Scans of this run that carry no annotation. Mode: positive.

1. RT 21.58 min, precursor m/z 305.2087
strong (>30%): 305.2090
medium (5-30%): 81.0700 107.0856 109.1013 113.0962 135.1170 251.2009 273.1846 287.2007
weak (<5%): 62.0381 62.9900 121.1012 144.0983 175.1128 217.1597 259.1689 267.7012 295.8486

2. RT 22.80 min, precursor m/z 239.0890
strong (>30%): 239.0897
medium (5-30%): 62.9480 182.1875 215.1023

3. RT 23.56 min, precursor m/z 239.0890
strong (>30%): 239.0895
medium (5-30%): 80.8706 101.8849 149.9253 218.1765

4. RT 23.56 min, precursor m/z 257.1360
strong (>30%): 257.1362
medium (5-30%): 215.8766
weak (<5%): 56.9463 78.0083 122.9290

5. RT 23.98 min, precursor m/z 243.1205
strong (>30%): 243.1209
medium (5-30%): 62.0723 137.9503 222.9306

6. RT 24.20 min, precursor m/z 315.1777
strong (>30%): 315.1778
medium (5-30%): 304.1703
weak (<5%): 63.9806 92.9482 112.8852

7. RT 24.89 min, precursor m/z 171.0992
strong (>30%): 171.0994
medium (5-30%): 89.0710 125.0964 153.0911 153.1024 154.0862
weak (<5%): 63.8866 69.0700 72.0576 125.1326

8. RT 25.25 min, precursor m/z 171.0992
strong (>30%): 171.0994
medium (5-30%): 72.0444 89.0709 154.0864
weak (<5%): 69.0700 83.0855 87.9424 107.0858 111.0803 115.8849 125.0963 134.0341 135.0806 135.1169 146.8300 153.1277

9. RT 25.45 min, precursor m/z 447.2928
strong (>30%): 447.2925
medium (5-30%): 169.9916 248.1307 304.1789 381.7585

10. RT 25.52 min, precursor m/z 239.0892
strong (>30%): 239.0896
medium (5-30%): 81.0699
weak (<5%): 50.9565 142.0356 143.9194

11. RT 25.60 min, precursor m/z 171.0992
strong (>30%): 171.0993
medium (5-30%): 125.0962 153.0910
weak (<5%): 52.0834 83.0856 89.0710 89.9048 107.0856 125.1325 128.1058 152.8674 153.1025 154.0862 165.0392

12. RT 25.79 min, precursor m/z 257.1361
strong (>30%): 257.1364
medium (5-30%): 57.0703
weak (<5%): 69.0701 71.0857 85.1012 88.0548 89.0598 100.0640 146.8677 150.0991 172.1633 189.9361 191.9560 243.9567

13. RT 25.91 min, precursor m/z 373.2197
strong (>30%): 373.2202
medium (5-30%): 217.8638 304.1650
weak (<5%): 183.9415

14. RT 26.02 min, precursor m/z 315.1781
strong (>30%): 315.1782
medium (5-30%): 217.2350 304.1645
weak (<5%): 51.0394 184.9004

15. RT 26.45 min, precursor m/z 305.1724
strong (>30%): 305.1729
medium (5-30%): 119.1321
weak (<5%): 77.9128 79.8712 224.0588

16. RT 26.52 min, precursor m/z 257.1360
strong (>30%): 257.1361
weak (<5%): 79.0569 139.9175

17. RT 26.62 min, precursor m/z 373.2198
strong (>30%): 373.2200
medium (5-30%): 217.1863 304.1711
weak (<5%): 137.0483 264.0174

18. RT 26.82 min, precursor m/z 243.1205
strong (>30%): 243.1206
medium (5-30%): 111.0648 127.1246 161.8190

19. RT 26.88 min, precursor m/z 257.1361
strong (>30%): 257.1363
weak (<5%): 66.9639 84.0666 174.8024 241.9857

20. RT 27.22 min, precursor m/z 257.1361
strong (>30%): 257.1364
weak (<5%): 85.8838 160.8494 184.8255 200.2437

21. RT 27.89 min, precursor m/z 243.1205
strong (>30%): 243.1207
medium (5-30%): 66.0667 101.9410 139.9316
weak (<5%): 51.9580

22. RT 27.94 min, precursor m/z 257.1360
strong (>30%): 257.1361
weak (<5%): 127.1086 197.0963

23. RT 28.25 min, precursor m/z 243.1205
strong (>30%): 243.1211
medium (5-30%): 61.9326 99.0596 134.8438 232.2633

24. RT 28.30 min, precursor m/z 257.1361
strong (>30%): 257.1363
medium (5-30%): 215.6823
weak (<5%): 53.8320 54.1072 60.8812 62.3237 65.7204 82.4377 104.4265 110.2800 232.6221 240.3814

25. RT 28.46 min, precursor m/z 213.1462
strong (>30%): 213.1463
weak (<5%): 136.0633 139.8697

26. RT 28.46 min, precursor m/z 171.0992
strong (>30%): 171.0993
medium (5-30%): 83.0858 89.0710 125.0962 136.9821 153.1273
weak (<5%): 90.9739 91.9813 122.9934

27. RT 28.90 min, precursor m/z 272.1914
strong (>30%): 272.1914
medium (5-30%): 150.0206 201.0998 213.0178 217.9684

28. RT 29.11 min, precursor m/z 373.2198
strong (>30%): 373.2200
medium (5-30%): 304.1707
weak (<5%): 69.9118 75.0558 135.0021 140.0821 273.9197 292.3090 309.8039

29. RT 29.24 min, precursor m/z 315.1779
strong (>30%): 315.1780
weak (<5%): 133.9974 304.1611 304.1794 304.8237

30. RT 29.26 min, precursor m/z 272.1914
strong (>30%): 272.1915
medium (5-30%): 94.9507 241.9399
weak (<5%): 68.9390

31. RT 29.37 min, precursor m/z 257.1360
strong (>30%): 257.1362
medium (5-30%): 216.8314 216.8435
weak (<5%): 85.9346 226.9561

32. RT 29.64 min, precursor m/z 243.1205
strong (>30%): 243.1208
weak (<5%): 66.9135 77.1127 99.9461 129.9764

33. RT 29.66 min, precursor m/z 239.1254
strong (>30%): 239.1256
medium (5-30%): 56.9292 77.0997 159.0250 168.9293

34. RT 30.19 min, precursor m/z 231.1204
strong (>30%): 231.1209
medium (5-30%): 75.9437 169.9915 217.2494

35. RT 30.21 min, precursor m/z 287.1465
strong (>30%): 287.1466
medium (5-30%): 69.0701 70.9502 83.0855 111.1169 216.0763 219.2112 265.9330

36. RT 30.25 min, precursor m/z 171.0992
strong (>30%): 171.0993
medium (5-30%): 89.0709
weak (<5%): 70.9547 83.0855 93.0701 107.0857 125.1327 141.0640 154.0862

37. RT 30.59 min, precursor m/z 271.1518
strong (>30%): 271.1526
medium (5-30%): 57.0702 103.0755 216.7510
weak (<5%): 59.0111 67.0568 69.0700 71.0857 91.0759 95.0857 97.1012 107.0852 117.0909 121.9710 135.1167 171.0629 192.2078 248.0115

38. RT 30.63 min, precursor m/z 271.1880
strong (>30%): 271.1881
weak (<5%): 57.0702 70.9537 71.0856 97.1011 103.0752 112.1118 121.0110 218.0281 262.2576

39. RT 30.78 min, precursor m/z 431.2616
strong (>30%): 431.2621
medium (5-30%): 61.9311 88.0384 180.0108 412.8263

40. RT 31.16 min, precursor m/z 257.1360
strong (>30%): 257.1362
weak (<5%): 53.6198 59.5961 64.1938 65.7609 76.4874 82.7286 89.5594 90.6249 108.6827 134.7617 141.3014 146.5983 161.3296 197.2802

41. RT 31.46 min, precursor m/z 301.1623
strong (>30%): 301.1623
medium (5-30%): 175.9798 201.9949 228.8047 247.1595

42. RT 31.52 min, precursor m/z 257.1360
strong (>30%): 257.1363
weak (<5%): 64.0083 126.8261 189.9756 246.1041

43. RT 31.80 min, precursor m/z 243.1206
strong (>30%): 243.1211
medium (5-30%): 84.0988 114.8834 154.0442 220.0100

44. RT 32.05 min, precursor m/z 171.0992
strong (>30%): 171.0993
medium (5-30%): 125.0963 153.0914
weak (<5%): 72.0444 82.8774 83.0856 89.0709 93.0700 107.0856 153.1277 154.0863

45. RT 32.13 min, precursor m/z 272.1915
strong (>30%): 272.1917
medium (5-30%): 85.8680 222.9804 248.0446
weak (<5%): 50.9767

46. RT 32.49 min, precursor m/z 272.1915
strong (>30%): 272.1914
weak (<5%): 96.0714 174.8718 179.8649

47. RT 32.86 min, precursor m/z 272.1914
strong (>30%): 272.1914
medium (5-30%): 139.0603 169.9874

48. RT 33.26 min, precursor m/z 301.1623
strong (>30%): 301.1623
medium (5-30%): 105.9762 140.1331 243.1548

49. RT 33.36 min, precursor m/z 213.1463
strong (>30%): 213.1463
weak (<5%): 65.9898 90.0993 170.0029

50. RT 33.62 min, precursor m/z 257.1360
strong (>30%): 257.1361
weak (<5%): 136.8472 139.9798

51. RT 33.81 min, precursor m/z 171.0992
strong (>30%): 171.0994
medium (5-30%): 89.0710 153.0912 154.0865
weak (<5%): 69.0700 83.0857 107.0854 111.0806 125.0964 135.1169 137.8202 146.1515 153.1027 153.1277 165.0662

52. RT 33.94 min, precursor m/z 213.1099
strong (>30%): 213.1102
weak (<5%): 62.9775 168.1550 209.1300

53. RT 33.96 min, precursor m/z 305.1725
strong (>30%): 305.1725
medium (5-30%): 53.9991 220.0142
weak (<5%): 94.9121

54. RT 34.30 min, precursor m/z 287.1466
strong (>30%): 287.1468
medium (5-30%): 51.0212 69.0701 111.1170 167.8669

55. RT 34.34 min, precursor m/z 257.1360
strong (>30%): 257.1363
weak (<5%): 102.1216

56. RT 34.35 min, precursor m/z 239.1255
strong (>30%): 239.1258
medium (5-30%): 51.0451 73.8849 109.0324

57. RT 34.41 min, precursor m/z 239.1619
strong (>30%): 239.1627
medium (5-30%): 115.8615

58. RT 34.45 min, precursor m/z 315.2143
strong (>30%): 315.2125
medium (5-30%): 136.8748 304.1726

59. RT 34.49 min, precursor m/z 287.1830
strong (>30%): 287.1830
medium (5-30%): 111.1171 136.8788
weak (<5%): 62.0379 69.0700 95.9522 277.3343

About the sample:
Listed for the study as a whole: Synechococcus, environmental samples
Acquired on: Q Exactive HF
Preparation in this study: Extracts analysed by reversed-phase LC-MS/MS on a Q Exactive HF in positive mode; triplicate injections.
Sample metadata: material: algae extract; method: positive mode LC-MS/MS, Q Exactive HF
Project: DOM Interlab-LCMS 2021 - Lab24
